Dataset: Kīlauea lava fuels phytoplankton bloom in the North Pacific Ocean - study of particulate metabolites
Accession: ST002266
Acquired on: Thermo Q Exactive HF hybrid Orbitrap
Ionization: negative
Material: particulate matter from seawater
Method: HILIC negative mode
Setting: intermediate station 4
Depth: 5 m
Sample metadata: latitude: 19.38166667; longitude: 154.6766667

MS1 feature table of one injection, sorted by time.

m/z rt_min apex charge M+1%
145.0511 19.95 2.0e5 - -
311.8976 19.95 8.4e4 - -
60.9786 19.98 1.2e5 - -
190.9182 19.99 9.6e4 - -
60.9739 20.04 9.8e4 - -
89.0232 20.04 8.8e4 - -
166.9516 20.04 7.7e4 - -
98.9657 20.04 6.4e4 - -
61.0359 20.07 1.7e5 - -
105.0447 20.07 1.3e5 - -
363.8707 20.07 8.7e4 - -
68.0129 20.10 2.0e5 - -
98.0236 20.10 9.4e4 - -
122.0348 20.12 1.5e5 - -
65.0132 20.12 1.4e5 - -
136.0507 20.12 1.2e5 - -
145.0510 20.15 2.2e5 - -
163.0617 20.15 1.2e5 - -
148.0508 20.15 1.1e5 - -
95.0239 20.15 1.0e5 - -
96.9763 20.15 5.7e4 - -
227.7170 20.16 1.3e5 - -
63.9995 20.16 1.1e5 - -
99.9246 20.18 1.0e5 - -
139.9371 20.18 5.5e4 - -
87.0076 20.19 7.2e4 - -
237.1246 20.19 6.2e4 - -
214.8324 20.24 1.2e5 - -
560.8764 20.27 7.8e4 - -
105.9348 20.29 2.4e5 - -
60.9793 20.29 1.3e5 - -
140.9646 20.29 9.3e4 - -
160.9785 20.30 2.1e5 - -
283.6372 20.30 1.0e5 - -
89.0232 20.30 6.9e4 - -
61.0100 20.32 8.1e4 - -
326.8756 20.32 7.7e4 - -
118.0400 20.35 1.5e5 - -
61.0096 20.35 1.3e5 - -
60.9570 20.36 1.7e5 - -
